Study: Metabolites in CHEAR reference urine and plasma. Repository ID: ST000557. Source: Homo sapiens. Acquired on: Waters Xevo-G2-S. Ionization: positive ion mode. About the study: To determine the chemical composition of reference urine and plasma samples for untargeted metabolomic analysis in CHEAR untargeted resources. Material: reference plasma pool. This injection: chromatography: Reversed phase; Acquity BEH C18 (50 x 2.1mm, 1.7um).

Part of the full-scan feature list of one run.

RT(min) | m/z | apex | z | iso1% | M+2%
7.78 | 597.093 | 1.0e3 | - | - | -
7.78 | 543.400 | 9.8e2 | - | - | -
7.78 | 252.156 | 5.1e2 | - | - | -
7.79 | 540.409 | 1.4e3 | - | - | -
7.79 | 253.075 | 1.1e3 | - | - | -
7.81 | 415.210 | 1.7e3 | - | - | -
7.81 | 221.021 | 1.4e3 | - | - | -
7.83 | 452.359 | 1.6e3 | - | - | -
7.83 | 496.384 | 1.6e3 | - | - | -
7.83 | 279.121 | 1.2e3 | - | - | -
7.83 | 149.086 | 1.0e3 | - | - | -
7.83 | 134.069 | 8.2e2 | - | - | -
7.84 | 274.048 | 1.3e3 | - | - | -
7.84 | 724.385 | 1.1e3 | - | - | -
7.84 | 437.132 | 9.5e2 | - | - | -
7.84 | 195.039 | 9.0e2 | - | - | -
7.84 | 393.211 | 6.9e2 | - | - | -
7.86 | 451.303 | 6.1e2 | - | - | -
7.88 | 494.812 | 1.3e3 | - | - | -
7.88 | 195.036 | 1.0e3 | - | - | -
7.88 | 130.159 | 7.9e2 | - | - | -
7.90 | 737.488 | 1.4e3 | - | - | -
7.90 | 124.087 | 1.3e3 | - | - | -
7.90 | 281.247 | 9.4e2 | - | - | -
7.90 | 92.038 | 8.6e2 | - | - | -
7.90 | 290.026 | 8.3e2 | - | - | -
7.90 | 375.307 | 7.8e2 | - | - | -
7.92 | 140.068 | 1.4e3 | - | - | -
7.92 | 475.300 | 9.8e2 | - | - | -
7.92 | 149.931 | 8.0e2 | - | - | -
7.92 | 201.976 | 7.0e2 | - | - | -
7.93 | 463.338 | 1.5e3 | - | - | -
7.93 | 182.962 | 1.5e3 | - | - | -
7.93 | 489.354 | 1.4e3 | - | - | -
7.93 | 437.197 | 1.1e3 | - | - | -
7.93 | 575.753 | 6.9e2 | - | - | -
7.95 | 296.033 | 1.6e3 | - | - | -
7.95 | 708.547 | 1.4e3 | - | - | -
7.95 | 205.633 | 1.3e3 | - | - | -
7.95 | 535.399 | 1.2e3 | - | - | -
7.95 | 421.228 | 9.9e2 | - | - | -
7.95 | 223.989 | 9.8e2 | - | - | -
7.95 | 439.233 | 7.4e2 | - | - | -
7.95 | 429.341 | 5.4e2 | - | - | -
7.97 | 151.097 | 1.6e3 | - | - | -
7.97 | 436.401 | 1.3e3 | - | - | -
7.97 | 149.083 | 1.3e3 | - | - | -
7.97 | 274.053 | 1.1e3 | - | - | -
7.97 | 581.329 | 7.5e2 | - | - | -
7.98 | 399.251 | 1.6e3 | - | - | -
7.98 | 121.967 | 1.2e3 | - | - | -
7.98 | 199.181 | 1.1e3 | - | - | -
7.98 | 466.377 | 1.1e3 | - | - | -
7.98 | 598.454 | 9.7e2 | - | - | -
7.98 | 471.330 | 9.3e2 | - | - | -
7.98 | 130.066 | 8.8e2 | - | - | -
8.04 | 594.224 | 5.0e2 | - | - | -
8.04 | 1150.506 | 3.2e2 | - | - | -
8.04 | 398.188 | 1.1e2 | - | - | -
8.06 | 1112.465 | 2.6e2 | - | - | -
8.06 | 1177.463 | 1.4e2 | - | - | -
8.07 | 97.993 | 5.5e1 | - | - | -
8.09 | 269.988 | 9.1e1 | - | - | -
8.09 | 1157.479 | 6.7e1 | - | - | -
8.11 | 298.117 | 5.6e2 | - | - | -
8.11 | 576.249 | 2.9e2 | - | - | -
8.11 | 538.278 | 2.3e2 | - | - | -
8.11 | 1111.629 | 2.1e2 | - | - | -
8.11 | 556.167 | 1.8e2 | - | - | -
8.11 | 1155.542 | 1.7e2 | - | - | -
8.11 | 280.102 | 1.5e2 | - | - | -
8.11 | 557.197 | 1.5e2 | - | - | -
8.11 | 556.422 | 1.2e2 | - | - | -
8.12 | 556.176 | 2.8e2 | - | - | -
8.12 | 538.241 | 1.0e2 | - | - | -
8.14 | 1156.524 | 1.8e2 | - | - | -
8.14 | 1115.576 | 1.1e2 | - | - | -
8.16 | 580.265 | 4.8e2 | 1 | 25 | -
8.16 | 298.109 | 3.1e2 | - | - | -
8.16 | 171.149 | 1.5e2 | - | - | -
8.16 | 155.076 | 1.1e2 | - | - | -
8.16 | 279.171 | 9.5e1 | - | - | -
8.18 | 1112.449 | 1.8e2 | - | - | -
8.18 | 1171.491 | 1.6e2 | - | - | -
8.18 | 193.044 | 1.4e2 | - | - | -
8.18 | 190.046 | 7.9e1 | - | - | -
8.20 | 1114.586 | 3.4e2 | - | - | -
8.20 | 601.244 | 2.6e2 | - | - | -
8.20 | 594.216 | 2.5e2 | 1 | 47 | -
8.20 | 1149.473 | 2.1e2 | 1 | 67 | -
8.20 | 359.251 | 1.4e2 | - | - | -
8.20 | 560.279 | 1.2e2 | - | - | -
8.20 | 1187.455 | 1.2e2 | - | - | -
8.20 | 192.046 | 8.8e1 | - | - | -
8.20 | 1174.483 | 6.5e1 | - | - | -
8.21 | 1177.495 | 5.5e2 | 1 | 32 | -
8.21 | 556.188 | 3.8e2 | - | - | -
8.21 | 1111.637 | 2.1e2 | - | - | -
8.21 | 1149.527 | 1.5e2 | - | - | -
8.21 | 298.617 | 1.4e2 | - | - | -
8.21 | 283.097 | 1.1e2 | - | - | -
8.23 | 154.067 | 6.0e2 | - | - | -
8.23 | 1133.505 | 5.6e2 | - | - | -
8.23 | 1165.466 | 5.0e2 | - | - | -
8.23 | 1155.514 | 3.2e2 | - | - | -
8.23 | 90.527 | 2.9e2 | - | - | -
8.23 | 425.188 | 2.8e2 | - | - | -
8.23 | 595.232 | 2.5e2 | - | - | -
8.23 | 278.117 | 1.7e2 | - | - | -
8.23 | 583.744 | 1.5e2 | - | - | -
8.23 | 167.012 | 1.5e2 | - | - | -
8.23 | 409.210 | 1.4e2 | - | - | -
8.23 | 199.185 | 1.4e2 | - | - | -
8.23 | 1112.432 | 1.3e2 | - | - | -
8.25 | 556.332 | 3.3e2 | - | - | -
8.25 | 568.259 | 1.4e2 | - | - | -
8.25 | 852.890 | 1.4e2 | - | - | -
8.26 | 1164.481 | 2.9e2 | - | - | -
8.26 | 1134.571 | 1.8e2 | - | - | -
8.28 | 155.068 | 1.8e2 | - | - | -
8.28 | 519.338 | 1.7e2 | - | - | -
8.28 | 99.533 | 1.5e2 | - | - | -
8.28 | 125.985 | 1.3e2 | - | - | -
8.28 | 602.714 | 1.1e2 | - | - | -
8.28 | 1113.464 | 1.1e2 | - | - | -
8.28 | 118.069 | 7.9e1 | - | - | -
8.30 | 149.016 | 2.7e2 | - | - | -
8.30 | 627.306 | 2.4e2 | - | - | -
8.32 | 583.225 | 2.7e2 | - | - | -
8.32 | 335.131 | 2.1e2 | - | - | -
8.32 | 393.211 | 1.9e2 | - | - | -
8.32 | 582.714 | 1.5e2 | - | - | -
8.32 | 579.213 | 1.1e2 | - | - | -
8.32 | 254.986 | 1.0e2 | - | - | -
8.34 | 575.740 | 4.2e2 | - | - | -
8.34 | 1113.506 | 3.8e2 | - | - | -
8.34 | 557.339 | 1.5e2 | - | - | -
8.34 | 1177.988 | 1.1e2 | - | - | -
8.35 | 557.230 | 7.9e2 | - | - | -
8.35 | 154.065 | 5.2e2 | - | - | -
8.35 | 1178.502 | 3.3e2 | - | - | -
8.35 | 1135.522 | 2.5e2 | - | - | -
8.35 | 305.604 | 2.3e2 | - | - | -
8.35 | 172.975 | 2.3e2 | - | - | -
8.35 | 601.240 | 2.0e2 | - | - | -
8.35 | 570.281 | 1.3e2 | - | - | -
8.35 | 1111.398 | 9.6e1 | - | - | -
8.37 | 575.249 | 1.0e3 | 2 | 73 | -
8.37 | 298.618 | 2.7e2 | - | - | -
8.37 | 595.242 | 2.0e2 | - | - | -
8.37 | 1136.543 | 1.5e2 | - | - | -
8.37 | 1166.460 | 1.3e2 | - | - | -
8.37 | 1115.554 | 1.2e2 | - | - | -
8.37 | 1178.472 | 1.1e2 | - | - | -
8.39 | 1133.557 | 5.4e2 | - | - | -
8.39 | 1111.466 | 2.6e2 | 1 | 68 | -
8.40 | 1164.464 | 3.2e2 | - | - | -
8.40 | 1177.527 | 2.8e2 | - | - | -
8.40 | 193.051 | 1.8e2 | - | - | -
8.40 | 539.270 | 1.5e2 | - | - | -
8.40 | 481.142 | 1.2e2 | - | - | -
8.40 | 97.992 | 9.0e1 | - | - | -
8.42 | 1114.563 | 7.9e2 | - | - | -
8.42 | 191.051 | 4.8e2 | - | - | -
8.42 | 600.255 | 3.7e2 | - | - | -
8.42 | 154.070 | 3.3e2 | - | - | -
8.42 | 199.181 | 2.7e2 | - | - | -
8.42 | 610.203 | 2.5e2 | - | - | -
8.42 | 852.885 | 2.4e2 | 2 | 80 | -
8.42 | 1133.480 | 2.4e2 | - | - | -
8.42 | 465.175 | 2.1e2 | - | - | -
8.42 | 149.018 | 1.9e2 | - | - | -
8.42 | 510.265 | 1.5e2 | - | - | -
8.42 | 592.279 | 1.5e2 | - | - | -
8.42 | 1151.498 | 1.3e2 | - | - | -
8.42 | 556.371 | 1.2e2 | - | - | -
8.44 | 594.222 | 8.5e2 | 1 | 21 | -
8.44 | 580.263 | 7.1e2 | - | - | -
8.44 | 1155.521 | 2.4e2 | - | - | -
8.44 | 115.056 | 2.0e2 | - | - | -
8.44 | 455.228 | 1.7e2 | - | - | -
8.44 | 91.054 | 1.6e2 | - | - | -
8.44 | 393.212 | 1.5e2 | - | - | -
8.44 | 167.014 | 1.5e2 | - | - | -
8.44 | 538.248 | 1.3e2 | - | - | -
8.44 | 278.118 | 1.3e2 | - | - | -
8.44 | 578.325 | 7.6e1 | - | - | -
8.46 | 1133.521 | 9.0e2 | - | - | -
8.46 | 397.188 | 6.4e2 | 1 | 30 | -
8.46 | 582.732 | 4.5e2 | 2 | 98 | -
8.46 | 576.252 | 2.7e2 | - | - | -
8.46 | 120.079 | 2.5e2 | - | - | -
8.46 | 1113.492 | 2.5e2 | - | - | -
8.46 | 609.189 | 2.3e2 | - | - | -
8.46 | 128.063 | 2.0e2 | - | - | -
8.46 | 168.082 | 1.4e2 | - | - | -
8.46 | 197.107 | 1.2e2 | - | - | -
8.46 | 172.111 | 1.1e2 | - | - | -
8.46 | 579.205 | 7.9e1 | - | - | -
8.48 | 257.005 | 9.6e2 | - | - | -
8.48 | 594.230 | 8.0e2 | - | - | -
8.48 | 556.337 | 5.3e2 | - | - | -
8.48 | 1156.538 | 2.6e2 | - | - | -
8.48 | 539.250 | 1.6e2 | - | - | -
8.48 | 360.251 | 1.4e2 | - | - | -
8.48 | 889.376 | 1.4e2 | - | - | -
8.48 | 1174.487 | 1.2e2 | - | - | -
8.48 | 503.159 | 7.2e1 | - | - | -
8.49 | 1135.541 | 4.3e2 | - | - | -
8.49 | 1149.532 | 2.5e2 | - | - | -
8.49 | 1111.428 | 2.2e2 | - | - | -
8.49 | 556.086 | 2.0e2 | - | - | -
8.49 | 1150.516 | 1.8e2 | - | - | -
8.49 | 601.250 | 1.7e2 | - | - | -
8.49 | 570.294 | 1.2e2 | - | - | -
8.49 | 137.984 | 1.1e2 | - | - | -
8.49 | 1174.966 | 1.0e2 | - | - | -
8.51 | 580.272 | 5.8e2 | - | - | -
8.51 | 1149.479 | 3.1e2 | - | - | -
8.51 | 559.300 | 3.0e2 | - | - | -
8.51 | 1165.479 | 1.9e2 | - | - | -
8.51 | 426.185 | 9.5e1 | - | - | -
8.53 | 583.249 | 1.8e2 | - | - | -
8.53 | 560.281 | 9.7e1 | - | - | -
8.54 | 298.113 | 4.3e2 | - | - | -
8.54 | 397.193 | 3.6e2 | - | - | -
8.54 | 1111.450 | 2.2e2 | - | - | -
8.54 | 576.749 | 2.2e2 | - | - | -
8.54 | 465.181 | 1.2e2 | - | - | -
8.54 | 1168.468 | 4.2e1 | - | - | -
8.56 | 1155.490 | 1.5e2 | - | - | -
8.56 | 581.255 | 1.4e2 | - | - | -
8.56 | 278.109 | 1.3e2 | - | - | -
8.56 | 1165.501 | 1.2e2 | - | - | -
8.56 | 1157.526 | 8.9e1 | - | - | -
8.58 | 257.009 | 1.0e3 | - | - | -
8.58 | 102.036 | 2.2e2 | - | - | -
8.58 | 193.047 | 2.0e2 | - | - | -
8.58 | 136.076 | 1.8e2 | - | - | -
8.58 | 79.017 | 1.4e2 | - | - | -
8.60 | 538.263 | 2.4e2 | - | - | -
8.60 | 137.988 | 1.7e2 | - | - | -
8.62 | 578.204 | 1.9e2 | - | - | -
8.62 | 301.068 | 1.1e2 | - | - | -
8.63 | 270.004 | 3.1e2 | - | - | -
8.63 | 1164.458 | 2.5e2 | - | - | -
8.63 | 280.092 | 2.2e2 | - | - | -
8.63 | 583.241 | 1.9e2 | - | - | -
8.65 | 1115.569 | 1.7e2 | - | - | -
8.65 | 1156.508 | 1.4e2 | - | - | -
8.65 | 155.068 | 1.1e2 | - | - | -
8.68 | 279.087 | 7.9e2 | - | - | -
8.68 | 1165.456 | 2.1e2 | - | - | -
8.68 | 584.234 | 6.5e1 | - | - | -
8.70 | 256.015 | 3.2e2 | - | - | -
8.70 | 1155.529 | 1.9e2 | - | - | -
8.70 | 398.197 | 1.5e2 | - | - | -
8.72 | 556.186 | 4.2e2 | - | - | -
8.72 | 519.317 | 1.4e2 | - | - | -
8.72 | 279.119 | 1.0e2 | - | - | -
8.72 | 1130.513 | 8.3e1 | - | - | -
8.74 | 600.245 | 8.1e2 | - | - | -
8.74 | 1114.577 | 5.0e2 | - | - | -
8.74 | 191.048 | 4.8e2 | - | - | -
8.74 | 538.271 | 4.2e2 | - | - | -
8.74 | 595.242 | 2.6e2 | - | - | -
8.74 | 557.334 | 2.3e2 | - | - | -
8.74 | 278.643 | 1.9e2 | - | - | -
8.74 | 1167.483 | 1.7e2 | - | - | -
8.74 | 170.097 | 1.6e2 | - | - | -
8.74 | 556.394 | 1.3e2 | - | - | -
8.76 | 359.245 | 4.5e2 | - | - | -
8.76 | 1177.485 | 4.0e2 | - | - | -
8.76 | 580.249 | 3.3e2 | - | - | -
8.76 | 558.232 | 2.9e2 | - | - | -
8.76 | 398.187 | 2.6e2 | - | - | -
8.76 | 393.213 | 2.2e2 | - | - | -
8.76 | 510.268 | 2.2e2 | - | - | -
8.76 | 335.124 | 1.9e2 | - | - | -
8.76 | 481.144 | 1.8e2 | - | - | -
8.76 | 886.353 | 1.2e2 | - | - | -
8.76 | 258.009 | 9.4e1 | - | - | -
8.77 | 556.215 | 9.8e2 | - | - | -
8.77 | 1155.513 | 5.7e2 | - | - | -
8.77 | 1149.477 | 3.5e2 | - | - | -
8.77 | 305.607 | 3.2e2 | - | - | -
8.77 | 199.180 | 2.6e2 | - | - | -
8.77 | 578.194 | 2.6e2 | - | - | -
8.77 | 601.234 | 2.1e2 | - | - | -
8.77 | 359.229 | 1.9e2 | - | - | -
8.77 | 146.058 | 1.7e2 | - | - | -
8.77 | 1136.525 | 1.6e2 | - | - | -
8.77 | 279.171 | 1.5e2 | - | - | -
8.77 | 582.759 | 1.3e2 | - | - | -
8.77 | 602.216 | 1.1e2 | - | - | -
8.77 | 1171.978 | 1.0e2 | - | - | -
8.79 | 1149.500 | 5.0e2 | - | - | -
8.79 | 583.233 | 3.6e2 | - | - | -
8.79 | 136.076 | 2.6e2 | - | - | -
8.79 | 1178.524 | 2.6e2 | - | - | -
8.79 | 156.080 | 2.1e2 | - | - | -
8.79 | 301.078 | 1.7e2 | - | - | -
8.79 | 1157.494 | 1.1e2 | - | - | -
8.79 | 145.066 | 6.2e1 | - | - | -
8.81 | 1135.537 | 5.0e2 | - | - | -
8.81 | 1178.485 | 3.3e2 | - | - | -
8.81 | 627.314 | 3.2e2 | - | - | -
8.81 | 274.036 | 3.0e2 | - | - | -
8.81 | 556.354 | 2.7e2 | - | - | -
8.81 | 465.169 | 1.7e2 | - | - | -
8.81 | 1150.525 | 1.5e2 | - | - | -
8.81 | 602.229 | 1.2e2 | - | - | -
8.81 | 157.087 | 1.0e2 | - | - | -
8.82 | 609.195 | 1.2e2 | - | - | -
8.84 | 600.241 | 1.1e3 | 1 | 30 | -
8.84 | 580.264 | 8.1e2 | - | - | -
8.84 | 538.263 | 3.4e2 | - | - | -
8.84 | 90.527 | 3.1e2 | - | - | -
8.84 | 595.229 | 2.7e2 | - | - | -
8.84 | 556.145 | 2.6e2 | - | - | -
8.84 | 594.249 | 2.0e2 | - | - | -
8.84 | 149.018 | 1.8e2 | - | - | -
8.84 | 115.057 | 1.5e2 | - | - | -
8.84 | 393.201 | 1.0e2 | - | - | -
8.84 | 1152.510 | 7.1e1 | - | - | -
8.86 | 1111.630 | 3.3e2 | - | - | -
8.86 | 576.261 | 2.8e2 | - | - | -
8.86 | 190.040 | 2.0e2 | - | - | -
8.86 | 622.225 | 1.7e2 | - | - | -
8.86 | 1168.481 | 9.8e1 | - | - | -
8.86 | 1151.523 | 8.6e1 | - | - | -
8.88 | 1111.459 | 4.4e2 | - | - | -
8.88 | 1134.494 | 3.2e2 | 1 | 51 | -
8.88 | 1115.556 | 1.9e2 | - | - | -
8.88 | 556.118 | 1.6e2 | - | - | -
8.88 | 118.067 | 1.5e2 | - | - | -
8.88 | 136.080 | 1.5e2 | - | - | -
8.88 | 1156.545 | 1.3e2 | - | - | -
8.88 | 172.110 | 1.2e2 | - | - | -
8.88 | 1111.663 | 1.0e2 | - | - | -
8.90 | 1134.537 | 9.7e2 | - | - | -
8.90 | 594.225 | 9.0e2 | - | - | -
8.90 | 425.184 | 8.2e2 | - | - | -
8.90 | 359.240 | 6.9e2 | - | - | -
8.90 | 582.732 | 3.2e2 | - | - | -
8.90 | 578.205 | 3.0e2 | - | - | -
8.90 | 1165.458 | 2.9e2 | - | - | -
8.90 | 557.200 | 2.7e2 | - | - | -
8.90 | 305.600 | 2.4e2 | - | - | -
8.90 | 557.175 | 1.6e2 | - | - | -
8.90 | 889.374 | 1.5e2 | - | - | -
8.90 | 560.289 | 1.3e2 | - | - | -
8.90 | 600.214 | 1.2e2 | - | - | -
8.91 | 1156.520 | 2.8e2 | - | - | -
8.91 | 1177.465 | 2.8e2 | - | - | -
8.91 | 627.327 | 2.0e2 | - | - | -
8.91 | 610.202 | 1.9e2 | - | - | -
8.91 | 1114.508 | 1.8e2 | - | - | -
8.91 | 426.180 | 1.7e2 | - | - | -
8.93 | 559.268 | 3.5e2 | - | - | -
8.93 | 582.742 | 2.9e2 | - | - | -
8.93 | 1150.503 | 2.7e2 | - | - | -
8.93 | 1171.472 | 1.7e2 | - | - | -
8.93 | 256.995 | 1.5e2 | - | - | -
8.93 | 258.012 | 1.3e2 | - | - | -
8.95 | 1178.501 | 3.1e2 | - | - | -
8.95 | 280.093 | 1.5e2 | - | - | -
8.95 | 155.073 | 1.5e2 | - | - | -
8.95 | 426.188 | 1.2e2 | - | - | -
8.95 | 125.984 | 1.0e2 | - | - | -
8.96 | 557.228 | 6.7e2 | - | - | -
8.96 | 594.216 | 4.9e2 | - | - | -
8.96 | 580.284 | 3.1e2 | - | - | -
8.96 | 539.266 | 2.4e2 | - | - | -
8.96 | 556.165 | 1.9e2 | - | - | -
8.96 | 146.065 | 1.7e2 | - | - | -
8.96 | 154.057 | 1.5e2 | - | - | -
8.96 | 1155.472 | 1.2e2 | - | - | -
8.96 | 102.035 | 1.1e2 | - | - | -
8.96 | 354.282 | 1.1e2 | - | - | -
9.00 | 274.040 | 2.5e2 | - | - | -
9.00 | 79.018 | 2.0e2 | - | - | -
9.00 | 99.532 | 1.5e2 | - | - | -
9.00 | 576.271 | 7.9e1 | - | - | -
9.00 | 443.195 | 5.6e1 | - | - | -
9.02 | 298.618 | 2.9e2 | - | - | -
9.02 | 90.527 | 2.5e2 | - | - | -
9.02 | 256.021 | 2.1e2 | - | - | -
9.02 | 557.333 | 1.6e2 | - | - | -
9.02 | 149.024 | 1.4e2 | - | - | -
9.02 | 1112.425 | 1.1e2 | - | - | -
9.02 | 1166.503 | 1.0e2 | - | - | -
9.04 | 1133.534 | 1.5e3 | - | - | -
9.04 | 575.253 | 8.9e2 | 2 | 83 | -
9.04 | 274.029 | 4.6e2 | - | - | -
9.04 | 556.350 | 3.6e2 | - | - | -
9.04 | 1166.473 | 2.0e2 | - | - | -
9.04 | 579.225 | 1.8e2 | - | - | -
9.04 | 137.985 | 1.7e2 | - | - | -
9.04 | 465.180 | 1.7e2 | - | - | -
